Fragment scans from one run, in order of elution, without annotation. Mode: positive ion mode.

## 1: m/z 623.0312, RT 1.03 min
(289.943 7)
(331.954 11)
(351.959 8)
(393.969 20)
(413.977 16)
(415.971 16)
(455.986 18)
(475.993 23)
(477.989 40)
(478.988 6)
(540.005 99)
(541.006 12)
(558.016 33)
(623.033 100)

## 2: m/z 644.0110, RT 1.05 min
(186.078 9)
(240.043 6)
(283.033 6)
(345.069 6)
(393.970 6)
(444.906 6)
(511.920 6)
(518.018 6)
(562.014 6)
(582.024 9)
(602.024 33)
(603.038 13)
(619.980 7)
(644.010 100)

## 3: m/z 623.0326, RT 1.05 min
(289.943 5)
(331.954 11)
(351.960 8)
(353.955 5)
(393.970 23)
(413.976 12)
(415.973 14)
(455.987 18)
(475.995 22)
(477.989 36)
(540.006 100)
(541.009 11)
(558.018 32)
(623.032 96)

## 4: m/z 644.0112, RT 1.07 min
(179.085 8)
(300.990 6)
(311.944 7)
(364.070 6)
(515.205 6)
(518.006 11)
(527.885 6)
(540.999 7)
(562.010 6)
(582.007 9)
(602.023 72)
(602.921 8)
(603.025 7)
(644.016 100)

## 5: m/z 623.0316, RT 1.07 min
(289.942 7)
(331.953 9)
(351.960 8)
(393.970 20)
(413.978 15)
(415.972 15)
(455.986 21)
(457.981 6)
(475.993 22)
(477.987 38)
(540.006 100)
(541.009 12)
(558.017 32)
(623.031 100)

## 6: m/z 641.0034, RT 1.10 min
(249.119 6)
(309.986 5)
(361.129 6)
(403.002 5)
(436.022 5)
(443.101 7)
(452.068 7)
(454.130 5)
(540.040 5)
(561.324 6)
(602.029 100)
(603.024 16)
(622.023 9)
(641.001 11)

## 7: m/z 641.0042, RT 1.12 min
(159.109 6)
(219.053 6)
(270.966 6)
(351.021 6)
(394.965 6)
(478.080 6)
(494.580 6)
(517.997 7)
(540.004 6)
(602.025 100)
(603.015 7)
(603.058 7)
(622.034 11)
(637.974 8)

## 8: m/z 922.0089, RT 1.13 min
(166.030 8)
(229.079 6)
(243.132 6)
(259.034 7)
(301.132 6)
(500.170 6)
(622.047 10)
(644.025 9)
(725.019 7)
(765.990 6)
(790.000 9)
(790.998 7)
(791.922 6)
(922.012 100)

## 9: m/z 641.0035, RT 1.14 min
(236.061 5)
(308.982 4)
(443.123 4)
(475.985 4)
(518.004 6)
(539.977 6)
(541.999 5)
(562.001 4)
(563.242 4)
(582.019 12)
(602.023 100)
(603.029 10)
(622.024 6)
(641.005 14)

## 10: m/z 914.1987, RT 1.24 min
(197.080 6)
(277.131 5)
(291.121 7)
(291.153 20)
(292.151 5)
(293.172 100)
(294.176 6)
(295.181 12)
(331.209 10)
(425.991 6)
(622.045 10)
(644.006 14)
(644.974 5)
(749.063 6)

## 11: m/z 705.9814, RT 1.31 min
(173.042 5)
(247.088 5)
(313.990 5)
(434.919 6)
(538.040 5)
(565.852 5)
(582.033 12)
(602.018 26)
(622.022 12)
(644.009 100)
(645.012 16)
(685.984 10)
(705.981 47)

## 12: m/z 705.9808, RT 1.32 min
(124.000 7)
(453.924 6)
(465.934 7)
(547.528 7)
(562.007 10)
(582.012 25)
(602.024 59)
(603.016 6)
(622.024 10)
(643.892 7)
(644.015 100)
(645.014 24)
(685.971 14)
(705.976 57)

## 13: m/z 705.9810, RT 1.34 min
(323.065 5)
(471.015 5)
(517.994 6)
(558.633 6)
(567.959 6)
(595.996 5)
(602.022 44)
(602.133 5)
(622.039 9)
(643.951 6)
(644.013 100)
(645.014 12)
(685.966 7)
(705.982 40)

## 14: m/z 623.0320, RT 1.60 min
(289.943 7)
(331.954 10)
(351.959 9)
(393.969 23)
(413.976 14)
(415.972 14)
(455.988 22)
(457.984 6)
(475.994 23)
(477.989 40)
(540.007 100)
(541.010 12)
(558.017 33)
(623.033 100)

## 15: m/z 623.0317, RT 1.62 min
(289.943 6)
(331.954 12)
(351.961 7)
(393.970 20)
(413.978 13)
(415.973 14)
(455.988 20)
(457.986 5)
(475.994 22)
(477.990 37)
(540.006 100)
(541.008 12)
(558.016 34)
(623.033 100)

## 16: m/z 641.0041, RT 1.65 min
(190.973 4)
(275.132 6)
(352.960 5)
(517.996 5)
(540.005 9)
(541.000 7)
(562.002 5)
(582.011 6)
(583.049 5)
(602.020 100)
(602.967 4)
(603.032 14)
(617.968 4)
(640.995 8)

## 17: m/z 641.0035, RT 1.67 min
(191.084 4)
(246.984 5)
(388.184 5)
(393.970 6)
(465.788 6)
(518.004 7)
(522.789 5)
(537.554 6)
(539.994 5)
(568.398 4)
(582.016 7)
(602.026 100)
(603.009 17)
(640.995 11)

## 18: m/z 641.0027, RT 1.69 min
(125.992 5)
(207.133 5)
(236.035 4)
(269.111 4)
(353.043 4)
(375.053 4)
(393.981 7)
(518.005 5)
(540.041 4)
(582.012 7)
(602.022 100)
(603.027 14)
(641.011 29)

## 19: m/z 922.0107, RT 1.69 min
(215.101 6)
(221.094 6)
(270.030 6)
(301.134 6)
(302.053 6)
(304.170 5)
(545.976 7)
(565.199 5)
(616.901 6)
(621.945 9)
(622.031 18)
(644.021 5)
(888.871 5)
(922.015 100)

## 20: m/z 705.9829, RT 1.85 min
(192.069 5)
(228.967 6)
(341.003 6)
(365.055 7)
(367.052 6)
(386.143 5)
(582.011 26)
(602.019 42)
(603.056 8)
(639.969 11)
(644.010 100)
(645.018 15)
(685.983 21)
(705.976 58)

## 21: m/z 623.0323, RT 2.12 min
(289.942 7)
(331.953 11)
(351.959 8)
(393.970 25)
(413.977 15)
(415.971 14)
(455.987 20)
(457.982 6)
(475.994 24)
(477.988 39)
(540.006 100)
(541.007 12)
(558.016 36)
(623.033 98)

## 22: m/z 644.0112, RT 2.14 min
(174.019 6)
(254.152 6)
(309.956 6)
(311.943 11)
(317.958 6)
(421.034 6)
(501.994 6)
(538.013 9)
(540.011 8)
(582.017 17)
(601.957 6)
(602.020 100)
(603.035 6)
(644.008 58)

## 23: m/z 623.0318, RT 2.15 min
(331.952 11)
(351.960 8)
(353.957 5)
(393.970 23)
(413.976 11)
(415.971 13)
(455.987 20)
(457.983 6)
(475.994 19)
(477.989 34)
(540.005 100)
(541.009 12)
(558.016 33)
(623.032 99)

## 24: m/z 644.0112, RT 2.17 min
(123.021 7)
(226.986 7)
(270.976 10)
(306.938 7)
(327.947 7)
(353.958 11)
(393.862 7)
(518.016 8)
(521.994 8)
(582.021 18)
(602.023 96)
(637.975 12)
(641.001 9)
(644.010 100)

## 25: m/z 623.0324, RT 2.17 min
(289.943 6)
(331.953 10)
(351.959 8)
(393.971 20)
(413.976 14)
(415.972 14)
(455.987 19)
(457.982 7)
(475.995 21)
(477.989 37)
(540.006 100)
(541.009 11)
(558.018 32)
(623.032 100)

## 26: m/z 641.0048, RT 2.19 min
(248.950 8)
(333.087 6)
(382.079 6)
(455.981 11)
(518.990 6)
(539.988 10)
(540.027 8)
(582.012 7)
(602.023 100)
(602.965 7)
(603.024 17)
(634.494 6)
(637.981 6)
(641.007 17)

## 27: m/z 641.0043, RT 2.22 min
(223.106 5)
(510.239 5)
(518.010 10)
(538.007 6)
(540.004 5)
(541.115 6)
(582.024 15)
(593.234 5)
(602.024 100)
(603.027 22)
(604.046 6)
(617.949 5)
(622.027 7)
(641.006 16)

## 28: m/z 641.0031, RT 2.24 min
(147.051 5)
(352.017 5)
(368.030 5)
(449.071 7)
(449.154 5)
(484.175 5)
(538.027 5)
(540.010 16)
(581.986 5)
(582.020 8)
(584.028 7)
(602.021 100)
(603.027 15)
(641.005 26)

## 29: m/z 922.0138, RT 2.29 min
(226.030 9)
(270.097 7)
(275.098 7)
(300.220 9)
(301.068 95)
(302.076 28)
(303.067 14)
(329.169 7)
(337.207 6)
(529.213 7)
(547.092 7)
(585.036 7)
(611.047 7)
(922.006 100)

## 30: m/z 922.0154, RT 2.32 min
(247.080 3)
(279.086 3)
(301.072 100)
(302.078 9)
(303.070 5)
(305.131 3)
(562.109 4)
(622.014 2)
(635.208 3)
(644.018 4)
(645.016 3)
(700.050 3)
(838.534 4)
(922.007 49)

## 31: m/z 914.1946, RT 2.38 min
(244.099 4)
(290.144 4)
(291.156 24)
(292.172 3)
(293.125 7)
(293.173 100)
(294.177 20)
(295.145 3)
(295.187 7)
(334.188 4)
(350.995 4)
(448.089 4)
(573.987 4)
(644.007 18)

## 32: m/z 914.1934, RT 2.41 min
(289.140 3)
(291.158 19)
(293.100 3)
(293.172 100)
(294.099 3)
(294.176 19)
(295.183 4)
(299.133 3)
(466.146 2)
(506.096 2)
(509.716 2)
(644.011 21)
(644.998 3)
(679.846 2)

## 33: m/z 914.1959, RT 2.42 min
(291.157 15)
(292.154 2)
(293.172 100)
(293.228 2)
(294.176 18)
(295.184 7)
(323.051 2)
(644.012 13)

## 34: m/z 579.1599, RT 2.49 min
(103.041 5)
(124.086 8)
(144.104 5)
(207.086 5)
(211.151 7)
(214.049 6)
(226.030 6)
(293.174 12)
(301.073 100)
(302.077 17)
(303.053 7)
(307.151 8)
(319.089 10)
(429.102 6)

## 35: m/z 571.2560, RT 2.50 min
(178.059 4)
(184.163 3)
(213.120 4)
(226.025 4)
(241.045 4)
(248.108 4)
(262.142 4)
(293.052 6)
(293.173 54)
(294.173 16)
(301.071 100)
(302.079 22)
(303.074 8)
(331.213 5)

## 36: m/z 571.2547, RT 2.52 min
(226.028 4)
(249.122 2)
(291.150 5)
(293.171 75)
(294.178 14)
(295.116 3)
(295.179 3)
(301.072 100)
(302.073 19)
(303.069 5)

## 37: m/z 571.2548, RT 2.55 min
(177.016 3)
(213.120 5)
(213.159 3)
(226.034 3)
(275.160 3)
(291.167 3)
(293.171 67)
(294.176 11)
(295.188 2)
(301.072 100)
(302.071 14)
(303.075 8)
(373.964 3)
(518.194 3)

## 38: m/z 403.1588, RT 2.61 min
(144.102 2)
(166.052 3)
(209.129 3)
(213.073 10)
(214.075 2)
(220.097 100)
(221.100 16)
(222.102 4)
(224.059 11)
(248.089 2)
(249.093 3)
(258.088 8)

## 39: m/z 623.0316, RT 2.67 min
(289.944 8)
(331.953 13)
(351.958 8)
(393.970 27)
(413.976 16)
(415.971 15)
(455.987 20)
(457.982 7)
(475.993 22)
(477.989 39)
(540.006 100)
(541.009 12)
(558.017 34)
(623.032 90)

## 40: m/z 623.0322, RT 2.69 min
(289.943 8)
(331.953 15)
(351.961 10)
(393.970 24)
(413.977 15)
(415.972 15)
(455.987 21)
(457.983 6)
(475.993 24)
(477.989 40)
(540.006 100)
(541.008 14)
(558.016 37)
(623.031 98)

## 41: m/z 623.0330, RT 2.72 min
(289.943 7)
(331.953 12)
(351.959 9)
(393.970 25)
(413.976 15)
(415.971 16)
(455.987 20)
(457.983 7)
(475.994 24)
(477.989 36)
(540.006 100)
(541.007 12)
(558.017 32)
(623.032 86)

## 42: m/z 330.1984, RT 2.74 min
(110.073 45)
(116.073 34)
(166.061 39)
(171.150 49)
(174.070 14)
(209.142 27)
(213.124 21)
(220.106 20)
(233.137 35)
(235.138 15)
(237.135 94)
(261.134 46)
(279.145 30)
(284.090 100)

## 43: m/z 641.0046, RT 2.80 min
(116.070 10)
(129.061 12)
(195.115 10)
(213.123 22)
(262.018 11)
(276.140 26)
(292.183 13)
(315.049 13)
(353.160 10)
(365.036 12)
(575.089 12)
(582.023 16)
(602.029 100)
(603.019 21)

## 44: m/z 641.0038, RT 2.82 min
(181.135 6)
(213.129 13)
(248.921 6)
(285.062 8)
(288.060 7)
(310.162 7)
(357.029 6)
(416.117 7)
(431.182 6)
(446.193 7)
(518.026 6)
(582.029 8)
(602.022 100)
(603.043 12)

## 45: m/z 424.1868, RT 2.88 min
(130.058 1)
(140.069 1)
(151.041 6)
(164.036 2)
(166.053 1)
(178.050 35)
(179.054 4)
(204.091 3)
(205.097 6)
(206.076 1)
(220.096 46)
(221.100 6)
(262.086 1)
(424.184 100)

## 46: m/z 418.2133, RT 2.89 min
(116.072 13)
(120.079 8)
(202.108 14)
(213.128 11)
(233.139 10)
(248.112 18)
(258.088 100)
(259.089 21)
(260.094 9)
(261.132 12)
(262.128 17)
(279.142 13)
(376.196 20)
(413.166 27)

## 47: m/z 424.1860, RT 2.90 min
(151.041 6)
(164.029 2)
(178.049 38)
(178.091 2)
(179.055 5)
(204.088 4)
(205.100 9)
(213.118 3)
(220.097 47)
(221.101 8)
(262.085 3)
(262.131 4)
(331.213 3)
(424.183 100)

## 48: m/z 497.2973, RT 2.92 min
(102.058 3)
(114.093 2)
(116.072 17)
(144.104 50)
(145.104 6)
(162.023 8)
(178.052 6)
(213.124 100)
(214.126 14)
(215.129 2)
(245.116 3)
(257.188 11)
(258.192 2)
(285.184 2)

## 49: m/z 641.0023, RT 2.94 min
(213.126 16)
(267.170 6)
(300.976 7)
(323.109 6)
(328.990 8)
(356.136 6)
(405.194 9)
(506.170 8)
(540.007 9)
(582.029 10)
(602.021 100)
(603.020 12)
(604.030 7)
(641.011 29)

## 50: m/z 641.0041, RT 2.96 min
(213.122 21)
(244.202 9)
(271.049 9)
(292.134 9)
(301.094 11)
(310.178 14)
(355.219 8)
(395.164 9)
(457.177 9)
(518.007 10)
(565.199 8)
(580.252 8)
(602.026 100)
(641.005 12)

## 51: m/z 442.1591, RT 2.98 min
(108.045 3)
(158.102 3)
(166.051 100)
(167.053 7)
(178.050 5)
(186.091 47)
(187.096 8)
(204.064 24)
(213.123 6)
(232.059 8)
(232.095 3)
(249.084 4)
(277.098 3)
(379.130 6)

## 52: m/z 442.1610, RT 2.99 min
(166.050 100)
(167.052 7)
(178.053 2)
(186.092 55)
(187.095 7)
(204.067 27)
(205.069 3)
(213.122 5)
(232.060 8)
(351.133 2)
(380.134 3)

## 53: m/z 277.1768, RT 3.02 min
(120.080 8)
(131.087 8)
(144.044 18)
(145.050 14)
(148.039 9)
(155.075 6)
(165.013 8)
(201.043 8)
(204.073 13)
(216.939 7)
(217.107 9)
(233.128 14)
(236.054 100)
(277.175 27)

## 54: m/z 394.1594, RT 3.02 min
(110.026 7)
(119.088 6)
(166.050 42)
(166.086 10)
(178.054 6)
(192.066 69)
(193.075 6)
(204.980 5)
(218.045 100)
(235.071 10)
(235.108 6)
(258.116 6)
(263.071 11)
(331.131 12)

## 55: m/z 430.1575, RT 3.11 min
(128.088 6)
(188.068 5)
(220.102 11)
(233.120 5)
(261.150 6)
(272.066 6)
(286.091 5)
(289.119 6)
(299.062 5)
(300.051 18)
(317.075 100)
(318.074 22)
(428.197 5)
(430.156 41)

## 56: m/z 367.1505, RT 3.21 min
(120.081 5)
(133.104 5)
(161.095 5)
(178.050 97)
(179.053 12)
(183.146 11)
(192.066 22)
(193.073 5)
(201.127 6)
(234.113 100)
(235.115 18)
(258.073 7)
(266.076 5)
(337.204 5)

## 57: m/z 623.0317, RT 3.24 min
(289.943 6)
(331.953 13)
(351.961 8)
(393.970 24)
(413.978 14)
(415.973 14)
(455.987 19)
(457.983 7)
(475.994 21)
(477.989 36)
(540.005 100)
(541.008 11)
(558.018 36)
(623.031 93)

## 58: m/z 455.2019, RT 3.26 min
(105.069 8)
(120.079 15)
(132.082 61)
(178.088 100)
(179.090 9)
(227.141 8)
(250.104 6)
(278.101 15)
(291.174 8)
(296.114 84)
(297.118 19)
(331.222 6)
(395.113 6)
(455.205 8)

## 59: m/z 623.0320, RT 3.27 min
(289.943 7)
(331.953 13)
(351.959 9)
(393.970 23)
(413.977 15)
(415.972 14)
(455.988 17)
(457.984 7)
(475.993 23)
(477.989 41)
(540.006 100)
(541.011 12)
(558.017 36)
(623.032 88)

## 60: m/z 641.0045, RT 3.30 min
(111.090 10)
(163.077 12)
(213.123 10)
(361.200 9)
(385.131 10)
(392.193 12)
(437.126 9)
(460.241 10)
(540.005 10)
(562.190 13)
(582.008 11)
(602.027 100)
(603.036 13)
(640.995 22)

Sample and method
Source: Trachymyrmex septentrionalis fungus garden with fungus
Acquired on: maXis
Material: fungus garden
Method: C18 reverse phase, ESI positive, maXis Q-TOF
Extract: dichloromethane-methanol 2:1
Strain: JKS1884
Project: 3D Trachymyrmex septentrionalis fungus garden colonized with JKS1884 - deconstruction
